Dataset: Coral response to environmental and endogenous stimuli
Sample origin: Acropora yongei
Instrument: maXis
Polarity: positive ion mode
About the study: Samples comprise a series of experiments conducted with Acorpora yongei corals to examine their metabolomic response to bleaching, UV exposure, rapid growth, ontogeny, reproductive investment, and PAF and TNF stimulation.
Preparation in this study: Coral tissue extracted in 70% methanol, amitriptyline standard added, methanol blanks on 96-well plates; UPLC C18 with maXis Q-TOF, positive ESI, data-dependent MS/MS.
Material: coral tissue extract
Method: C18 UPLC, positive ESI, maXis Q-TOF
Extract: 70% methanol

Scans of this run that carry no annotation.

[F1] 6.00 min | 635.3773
LARGE (> 20 %): 117.0293; 135.1175; 142.1228; 146.9799; 194.1159; 197.0131; 238.0211; 240.9222; 246.1428; 250.1430; 263.1725; 281.9435; 292.0406; 307.0955; 334.2288; 342.1212; 359.1693; 372.0152; 393.2410; 406.2158; 415.0476; 484.2430; 566.3129; 567.3604; 575.2232; 576.0206; 599.7163; 632.1986.

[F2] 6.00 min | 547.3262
LARGE (> 20 %): 184.0728. SMALL (≤ 20 %): 106.1183; 111.0389; 125.0029; 134.0462; 154.0304; 158.0727; 175.0285; 177.0882; 183.0567; 185.0757; 186.0751; 199.1671; 228.0629; 240.0919; 251.1291; 259.1203; 303.1949; 318.0410; 350.2041; 360.2374; 361.2711; 375.2003; 479.2851; 485.1894; 486.7161; 488.1572; 545.2576.

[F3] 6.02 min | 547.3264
LARGE (> 20 %): 184.0739; 185.0764. SMALL (≤ 20 %): 115.0389; 124.9396; 125.0010; 167.9785; 176.9855; 191.0675; 198.0458; 203.1475; 227.1838; 251.1173; 267.0553; 288.9193; 292.1469; 306.9151; 308.9510; 327.0199; 333.2103; 337.1050; 340.2768; 350.1530; 374.8700; 381.2081; 389.2310; 464.3516; 529.1705; 544.4045.

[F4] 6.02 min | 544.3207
LARGE (> 20 %): 184.0740. SMALL (≤ 20 %): 104.1086; 109.0996; 121.0990; 125.0009; 137.1310; 173.1307; 183.0521; 185.0788; 197.0584; 216.1651; 229.1046; 235.1444; 237.0771; 246.1498; 300.9199; 313.0609; 321.2799; 324.9108; 329.1684; 334.0245; 336.9845; 343.1831; 345.1695; 346.1315; 363.0164; 404.4840; 518.2855.

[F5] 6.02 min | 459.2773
LARGE (> 20 %): 105.0695; 132.0404; 135.0740; 135.1133; 139.1144; 151.1497; 174.0983; 201.8702; 210.1362; 211.1125; 223.1464; 225.1695; 231.1485; 233.1572; 239.1685; 243.1366; 257.1163; 260.0381; 261.1786; 267.1724; 279.1743; 284.1642; 301.2100; 315.2408; 324.1436; 333.2139; 376.1156; 439.2397.

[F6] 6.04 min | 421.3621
LARGE (> 20 %): 222.1833; 223.1871. SMALL (≤ 20 %): 100.0732; 105.0387; 110.1036; 161.0947; 162.9235; 177.0936; 188.0967; 189.9819; 191.0725; 195.0071; 199.1756; 209.0438; 213.0683; 220.9306; 221.0431; 230.1898; 242.9282; 249.1401; 264.0645; 279.0838; 296.2698; 303.1951; 320.1992; 321.0509; 357.1620; 379.2165.

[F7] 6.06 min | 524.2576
LARGE (> 20 %): 383.2511; 481.2327; 482.2302. SMALL (≤ 20 %): 97.0286; 119.0900; 123.1150; 129.0543; 134.1036; 145.9998; 195.0042; 197.1105; 198.1205; 200.9457; 204.1747; 205.9158; 209.1354; 325.2071; 341.1422; 344.2516; 365.1450; 412.0237; 419.2783; 450.2039; 463.2161; 467.2443; 479.3322; 482.3303; 483.2159.

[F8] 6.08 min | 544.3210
LARGE (> 20 %): 104.1073; 184.0713; 361.2726. SMALL (≤ 20 %): 67.9062; 129.0566; 132.0970; 145.0966; 153.1226; 159.1126; 166.0631; 185.0744; 186.0847; 194.0824; 200.0778; 204.1008; 258.1080; 277.1374; 292.9081; 305.9174; 315.6671; 384.8091; 386.4779; 454.2542; 467.3004; 485.2282; 485.2632; 525.2704; 526.3245.

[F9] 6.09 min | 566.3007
LARGE (> 20 %): 104.1055; 146.9827; 184.0724; 205.0430; 207.1343; 221.1314; 226.9502; 258.1054; 277.1682; 337.1182; 463.2286; 507.2514; 508.2530; 563.3690; 564.3611. SMALL (≤ 20 %): 105.1058; 158.9610; 195.0095; 199.1640; 227.2638; 235.0976; 265.0383; 290.0744; 321.2321; 345.2161; 370.1860; 423.1587; 482.2386.

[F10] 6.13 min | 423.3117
LARGE (> 20 %): 157.0997; 158.1034; 363.1526; 363.2641; 364.2673. SMALL (≤ 20 %): 110.9779; 116.9925; 123.0819; 145.0989; 155.0891; 166.0600; 184.0757; 191.0611; 211.1433; 223.1483; 225.1595; 245.1598; 247.1707; 248.1572; 270.1624; 276.2015; 309.2610; 318.2078; 332.1778; 337.2204; 364.1591; 380.0609; 400.3004.

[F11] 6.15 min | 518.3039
LARGE (> 20 %): 146.9811; 313.2747; 459.2478. SMALL (≤ 20 %): 69.8952; 104.1046; 135.0760; 137.1307; 184.0746; 233.0946; 240.1045; 241.1542; 243.2328; 252.9967; 255.0203; 258.2371; 267.0547; 284.0865; 289.1482; 291.1607; 314.2789; 336.2535; 343.2562; 353.0369; 356.9891; 394.8888; 457.2516; 460.2488; 488.8043.

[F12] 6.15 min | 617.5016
LARGE (> 20 %): 320.2557; 321.2592. SMALL (≤ 20 %): 131.0905; 133.1034; 143.0855; 169.1160; 183.1216; 204.1866; 224.9302; 249.0773; 260.0247; 265.0616; 293.0450; 294.0339; 316.2333; 317.2274; 318.2355; 319.1745; 319.2402; 326.1202; 332.1134; 336.1660; 361.2668; 386.2050; 465.0370; 483.2892; 557.3276; 613.3718.

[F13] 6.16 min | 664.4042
LARGE (> 20 %): 104.1047; 118.0954; 184.0755; 185.0793; 224.1042; 235.1318; 263.1760; 271.1584; 308.0940; 320.2814; 321.2578; 324.6734; 350.6515; 351.0579; 351.1324; 359.6903; 392.8784; 461.1356; 463.2706; 473.3655; 496.3173; 522.2019; 535.7547; 560.9135; 624.7853; 629.2704; 646.4214; 647.4064.

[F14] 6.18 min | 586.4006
LARGE (> 20 %): 320.2554; 321.2567. SMALL (≤ 20 %): 289.1544; 316.2232; 318.2010; 318.2393; 384.2207; 525.2756; 526.2831.

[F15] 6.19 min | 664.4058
LARGE (> 20 %): 104.1058; 133.1125; 151.1103; 184.0752; 185.1578; 193.0141; 199.1026; 222.1244; 249.1778; 275.1548; 289.1551; 304.0552; 306.9423; 348.1368; 363.2507; 367.1871; 367.3168; 395.1736; 395.2862; 397.2709; 401.1581; 407.0148; 458.2766; 503.3740; 579.1491; 644.3717; 646.4144; 662.4048.

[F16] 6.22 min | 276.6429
LARGE (> 20 %): 104.1072; 112.9910; 118.0692; 121.0263; 129.1041; 131.0003; 144.9265; 158.0350; 162.9444; 167.0439; 176.0488; 180.9613; 184.0729; 185.0859; 192.9308; 192.9531; 198.9699; 203.9730; 212.0351; 215.1443; 226.0190; 228.9758; 240.0350; 246.0489; 247.0208; 254.9876; 256.1239; 273.0066.

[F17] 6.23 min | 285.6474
LARGE (> 20 %): 104.1074; 112.9904; 136.9289; 162.9449; 184.0731; 210.9671; 224.1038; 228.9798; 277.1473. SMALL (≤ 20 %): 131.0027; 149.0099; 158.0435; 167.0426; 169.0484; 180.9553; 185.0719; 192.9557; 198.9666; 200.9290; 216.9803; 240.0304; 242.9837; 243.0147; 247.1146; 252.0317; 258.0384; 259.1507; 276.7610.

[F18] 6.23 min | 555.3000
LARGE (> 20 %): 105.1120; 184.0721; 289.1522; 290.1554; 459.2420; 460.2495; 518.3173. SMALL (≤ 20 %): 104.1071; 133.0733; 139.0364; 145.0727; 177.0298; 185.0762; 233.0894; 236.0844; 254.0039; 259.1105; 262.0596; 283.1208; 313.2787; 330.0885; 339.2961; 391.3054; 419.1768; 422.9788; 461.2462; 512.2888; 526.7860.

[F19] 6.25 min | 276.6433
LARGE (> 20 %): 86.0972; 104.1084; 112.9905; 131.0038; 139.0271; 148.0385; 158.0350; 162.9436; 165.0949; 167.0450; 184.0733; 192.9515; 210.9671; 220.9749. SMALL (≤ 20 %): 118.9209; 149.0243; 167.0054; 180.9459; 180.9608; 216.9698; 218.1057; 219.2122; 229.9938; 244.0149; 254.9882; 257.1187; 265.1358; 275.1050.

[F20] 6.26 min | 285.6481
LARGE (> 20 %): 112.9909; 136.9331; 162.9453; 184.0723; 192.9545; 222.0204; 254.9962. SMALL (≤ 20 %): 109.1055; 113.0591; 113.9943; 115.0250; 119.9232; 128.9867; 130.0252; 146.9919; 151.0049; 154.9382; 158.0352; 167.0440; 180.9637; 199.9655; 209.0091; 210.9747; 224.1104; 227.1921; 240.1051; 243.1328; 256.1113.

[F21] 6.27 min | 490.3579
LARGE (> 20 %): 104.1079; 105.1079; 132.1008; 155.0075; 174.0819; 178.1005; 184.0726; 190.1189; 213.1552; 220.9303; 241.0672; 246.0427; 253.1451; 263.0884; 269.2018; 274.1055; 281.1385; 283.1375; 290.1491; 319.1882; 335.1991; 337.1294; 378.1045; 391.7031; 431.7005; 435.1684; 445.2731; 488.2976.

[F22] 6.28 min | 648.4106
LARGE (> 20 %): 104.1057; 165.1128; 184.0731; 336.2505; 337.2520; 646.4132. SMALL (≤ 20 %): 151.0981; 180.0961; 192.0942; 194.1116; 220.1267; 248.0258; 253.1039; 262.0874; 277.2314; 303.2293; 319.2426; 331.2321; 334.2082; 338.2485; 361.2724; 391.2109; 424.2281; 496.2322; 500.1812; 535.2518; 602.2762; 604.4075.

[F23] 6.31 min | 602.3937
LARGE (> 20 %): 151.0978; 165.1132; 166.1192; 184.0706; 258.1472; 289.1508; 318.2415; 336.2503; 337.2508; 600.4227. SMALL (≤ 20 %): 163.0097; 194.1144; 220.1294; 230.1382; 285.2444; 300.2253; 336.1909; 338.2558; 348.8421; 410.0874; 446.9208; 448.7065; 459.2435; 471.1806; 500.2970; 508.3191; 517.1832; 600.4667.

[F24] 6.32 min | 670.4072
LARGE (> 20 %): 184.0731; 185.0744. SMALL (≤ 20 %): 104.1057; 179.0430; 184.9061; 193.1082; 210.1185; 236.9848; 243.0865; 288.9171; 318.2471; 322.6506; 336.2517; 338.1576; 369.2150; 375.2463; 379.1702; 381.9266; 382.2067; 435.2855; 445.2652; 482.1612; 505.3439; 520.8068; 576.8240; 602.3175; 633.4260; 652.4162.

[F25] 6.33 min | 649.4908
LARGE (> 20 %): 104.1084; 146.9849; 165.1085; 184.0721; 193.0888; 315.0954; 318.2451; 319.2394; 320.2564; 334.2138; 336.2493; 337.2534; 365.1841; 445.2677; 446.2857; 453.2904; 481.2221; 501.3357; 504.3446; 505.3452; 646.4310; 647.4189. SMALL (≤ 20 %): 216.9818; 251.1862; 333.2351; 393.1942; 471.7952; 541.2366.

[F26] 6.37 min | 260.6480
LARGE (> 20 %): 104.1074; 112.9891; 118.9222; 136.9319; 154.9402; 162.9464; 180.9555; 184.0721; 192.9563; 207.9971; 210.9668; 226.0115; 228.9805. SMALL (≤ 20 %): 113.0125; 131.0031; 133.8964; 135.8192; 137.0055; 139.0318; 149.0329; 152.0326; 169.0536; 185.0708; 186.0820; 198.9674; 230.9964; 244.0249; 258.0457.

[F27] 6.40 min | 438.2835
LARGE (> 20 %): 266.2844; 284.2960. SMALL (≤ 20 %): 126.9715; 137.1001; 142.0776; 155.0065; 157.0991; 158.0375; 163.0376; 183.1141; 184.0719; 185.0355; 199.0938; 205.1256; 221.1137; 261.1357; 267.1387; 267.2858; 283.1843; 285.2900; 314.0216; 317.9519; 348.2215; 351.1913; 352.2289; 361.2509; 406.9296; 420.2724.

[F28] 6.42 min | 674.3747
LARGE (> 20 %): 175.1148; 184.0701; 185.0757; 249.9313; 318.2355; 333.1318; 491.3223; 548.3224; 571.7945; 615.3253; 616.3324; 617.3049. SMALL (≤ 20 %): 146.9830; 177.1141; 179.1380; 210.0656; 283.0179; 361.2492; 379.2149; 392.2339; 435.2793; 440.2134; 445.2624; 489.3523; 502.2026; 590.3740; 607.3265; 610.2678.

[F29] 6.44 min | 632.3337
LARGE (> 20 %): 146.9832; 184.0726; 318.2346; 449.2830; 450.2889; 573.2805; 574.2935. SMALL (≤ 20 %): 156.1342; 195.0260; 234.1268; 243.1819; 331.0578; 333.6664; 345.2417; 352.1539; 371.1972; 411.4017; 427.3032; 453.2999; 478.3373; 481.2336; 492.3644; 510.9916; 573.1475; 575.2830; 576.2830; 589.3356; 602.3057.

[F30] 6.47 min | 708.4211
LARGE (> 20 %): 184.0725. SMALL (≤ 20 %): 104.1087; 118.0889; 160.9356; 184.1040; 185.0771; 225.0675; 313.2891; 332.9444; 381.0052; 426.1164; 433.1910; 461.7461; 465.2687; 480.2576; 482.3650; 483.3675; 517.2791; 548.3667; 552.2930; 560.1830; 603.2603; 645.3792; 650.2451; 653.2579; 669.4149; 672.4133; 687.3544.

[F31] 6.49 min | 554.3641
LARGE (> 20 %): 184.0724. SMALL (≤ 20 %): 98.9852; 100.0374; 104.1087; 111.0508; 123.0733; 159.1205; 160.0632; 185.0816; 190.0094; 196.0312; 196.0730; 266.0377; 289.1538; 324.9029; 362.1743; 364.3250; 371.2099; 373.8988; 393.1822; 401.2697; 451.2317; 455.2398; 457.2717; 459.3295; 466.2867; 471.2851; 481.2147.

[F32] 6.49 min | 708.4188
LARGE (> 20 %): 184.0721; 185.0820; 705.4808. SMALL (≤ 20 %): 93.0652; 126.0295; 184.1167; 209.0899; 222.1303; 230.0661; 289.1470; 318.2330; 339.2893; 383.1954; 396.0721; 446.2739; 454.9298; 464.9083; 470.0804; 500.8900; 504.3299; 516.6909; 532.5993; 549.7610; 556.7781; 619.2213; 647.3700; 664.3424; 708.4258.

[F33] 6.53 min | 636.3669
LARGE (> 20 %): 184.0723. SMALL (≤ 20 %): 185.0766; 317.2041; 321.0437; 323.1475; 355.2539; 357.1770; 359.7203; 374.1681; 438.0882; 443.2393; 450.2682; 451.3034; 454.2889; 482.3619; 633.3303; 634.3024.

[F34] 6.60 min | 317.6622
LARGE (> 20 %): 105.1080; 113.1290; 133.0642; 139.0295; 148.0361; 149.0354; 150.0430; 152.9830; 158.0406; 162.9438; 170.9961; 173.0176; 184.0722; 188.9628; 189.0071; 192.9568; 207.0186; 208.1153; 228.9789; 240.0334; 242.1532; 245.1478; 246.1459; 258.1378; 266.0440; 270.1694; 276.9930; 296.0650.

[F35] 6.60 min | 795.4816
LARGE (> 20 %): 162.9768; 184.0740; 196.0673; 293.0345; 320.2520; 350.1669; 357.1881; 439.2634. SMALL (≤ 20 %): 223.9610; 236.0938; 237.0182; 303.1256; 318.2395; 322.2651; 367.9652; 387.8608; 405.2498; 484.3174; 485.3122; 497.3304; 543.1638; 555.3228; 661.2933; 673.3902; 743.4366; 761.1547; 787.5811; 793.4676.

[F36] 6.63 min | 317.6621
LARGE (> 20 %): 104.1066; 115.0762; 116.0625; 117.0680; 127.0681; 129.0703; 143.0840; 147.0764; 158.1102; 161.0642; 170.9954; 171.1145; 173.0097; 181.0884; 183.0729; 192.0585; 192.0860; 203.0788; 207.0257; 210.0029; 224.1129; 225.1599; 229.1370; 240.1413; 247.1116; 259.1427; 311.0244; 312.9965.

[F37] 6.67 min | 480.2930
LARGE (> 20 %): 308.2939; 339.2892; 340.2905; 341.3023. SMALL (≤ 20 %): 90.9784; 95.0906; 99.0879; 104.1072; 111.1121; 125.0191; 129.0519; 133.0593; 151.1476; 165.0997; 166.0714; 167.0462; 170.1730; 184.0716; 267.2003; 283.2561; 309.2937; 310.2997; 316.2223; 319.0811; 333.2667; 342.3087; 365.2742; 386.9434.

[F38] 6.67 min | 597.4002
LARGE (> 20 %): 184.0711; 227.1990. SMALL (≤ 20 %): 185.0741; 226.1131; 228.2016; 318.1930; 330.2147; 331.0325; 468.2040; 482.3607.

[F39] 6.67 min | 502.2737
LARGE (> 20 %): 184.0724; 195.0046; 233.0496; 296.1081; 313.2671; 339.2881; 341.3096; 379.2719; 389.2526; 413.2930; 441.2321; 445.2749; 459.2436; 460.2535. SMALL (≤ 20 %): 105.1098; 123.0813; 125.0057; 176.9888; 227.1407; 250.0732; 297.6751; 317.1963; 320.2547; 433.3638; 461.2410; 461.2799; 473.1563; 482.3388.

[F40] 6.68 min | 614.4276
LARGE (> 20 %): 227.2014; 320.2543. SMALL (≤ 20 %): 120.0865; 150.0548; 171.0803; 177.1329; 184.0738; 185.0756; 228.2035; 240.0545; 271.2313; 273.0058; 273.2426; 305.7188; 317.1305; 321.2545; 394.1287; 402.6890; 406.1268; 411.2201; 415.2171; 482.2296; 490.3705; 533.3145; 546.2886; 557.3115; 559.2981; 614.4305.

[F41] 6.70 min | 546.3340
LARGE (> 20 %): 146.9817; 341.3029; 342.3065; 487.2774. SMALL (≤ 20 %): 95.0898; 105.1105; 135.0317; 135.1127; 159.1351; 164.9898; 172.0840; 194.1933; 201.1743; 206.0561; 207.9915; 263.0172; 277.9971; 283.1708; 313.2708; 336.9209; 339.2905; 472.2998; 481.1205; 485.2644; 486.2613; 488.2875; 489.2886; 543.2697.

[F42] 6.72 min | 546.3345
LARGE (> 20 %): 146.9808; 319.1311; 341.3011; 395.2202; 485.2659; 487.2763; 488.2753. SMALL (≤ 20 %): 104.1064; 109.0992; 120.9649; 176.9953; 184.0698; 253.1070; 261.0167; 289.1498; 290.1761; 297.2257; 321.0959; 340.2937; 342.3086; 415.2498; 434.2968; 439.1878; 440.8451; 441.2443; 486.2661; 486.2985; 489.3089.

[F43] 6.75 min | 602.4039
LARGE (> 20 %): 419.3052; 543.3063; 544.3079. SMALL (≤ 20 %): 119.0488; 123.0799; 132.0995; 150.1381; 158.9676; 184.0693; 192.0751; 219.1446; 223.1250; 313.0988; 331.1419; 335.2287; 337.2723; 338.1610; 346.1936; 358.1857; 371.1637; 404.3050; 420.3197; 446.1560; 477.2354; 487.2169; 504.7410; 511.3034; 595.3237.

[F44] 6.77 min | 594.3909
LARGE (> 20 %): 184.0727. SMALL (≤ 20 %): 123.0425; 124.9985; 141.0550; 181.0003; 185.0735; 196.0759; 201.1269; 206.1164; 209.0756; 211.0601; 238.0859; 270.3177; 285.1005; 314.3398; 318.2083; 341.3159; 350.6926; 379.0307; 464.3519; 468.2787; 479.2465; 482.3536; 483.3919; 498.3191; 535.2805; 547.3515; 591.4116.

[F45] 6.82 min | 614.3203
LARGE (> 20 %): 104.1070; 487.2792; 488.2808; 546.3517; 547.3498; 555.2943. SMALL (≤ 20 %): 132.1024; 133.0801; 146.0931; 146.9827; 150.0257; 184.0724; 205.0487; 213.0330; 249.2495; 324.0418; 335.2609; 454.2202; 465.2352; 467.2746; 469.7472; 477.2389; 489.2775; 501.2497; 555.7347; 557.3192; 610.2789; 611.3456.

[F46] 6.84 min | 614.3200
LARGE (> 20 %): 104.1062; 184.0733; 475.3056; 476.2994; 487.2794; 488.2886; 546.3481; 547.3575; 555.2898; 557.3185; 573.2708. SMALL (≤ 20 %): 139.0246; 146.9773; 156.1357; 217.0721; 291.0175; 349.2286; 351.2473; 412.1330; 432.3290; 441.2388; 466.1353; 477.3303; 494.3010; 502.2796; 524.3768; 548.4075; 574.3040.

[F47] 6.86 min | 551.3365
LARGE (> 20 %): 116.0689; 139.1139; 151.1100; 179.1068; 184.0717; 185.0681; 189.9844; 207.9973; 213.0274; 213.1465; 219.1502; 227.1980; 246.0334; 265.0968; 287.0793; 295.2529; 301.1502; 329.2502; 340.2829; 341.3018; 355.2535; 381.2883; 383.7365; 425.2084; 462.2694; 464.3499; 474.2831; 549.3569.

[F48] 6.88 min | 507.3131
LARGE (> 20 %): 107.0840; 113.0590; 137.0909; 145.0977; 173.0933; 175.1074; 184.0744; 201.1660; 213.1203; 220.9273; 229.1519; 246.1551; 249.1441; 267.1616; 305.2113; 315.2502; 331.6668; 334.2524; 334.3119; 352.6736; 367.3109; 367.3329; 407.3152; 417.1297; 478.2657; 479.3171; 490.3330; 504.2977.

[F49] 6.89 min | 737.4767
LARGE (> 20 %): 184.0715; 187.1151; 481.3365. SMALL (≤ 20 %): 123.0842; 236.1027; 252.1834; 262.9167; 298.0911; 319.2059; 330.9098; 337.2330; 339.2850; 418.8834; 421.2573; 485.3336; 491.3411; 507.2517; 510.4166; 609.2963; 647.2988; 681.4232; 693.4347; 721.5042; 723.4299; 734.3908; 734.4747; 735.4262; 735.4937.

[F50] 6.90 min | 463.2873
LARGE (> 20 %): 104.1055; 105.0651; 124.9970; 127.0322; 139.0677; 162.0608; 166.0654; 170.0902; 171.1092; 175.0443; 177.1067; 184.0694; 216.0648; 223.0594; 247.0771; 247.1272; 255.0454; 264.1451; 317.2003; 320.1276; 325.0854; 337.1550; 352.0984; 361.7119; 393.2685; 397.3202; 404.9732; 444.7694.

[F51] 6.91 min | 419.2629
LARGE (> 20 %): 104.1057; 107.0819; 119.0509; 124.9948; 133.0687; 136.9325; 137.0932; 155.0571; 166.0731; 175.0864; 184.0727; 189.1269; 195.0986; 214.0482; 228.9803; 229.0844; 233.1459; 265.1584; 275.1874; 280.9818; 293.1354; 327.0908; 335.1883; 341.2124; 363.2675; 371.1999; 383.2884; 413.9453.
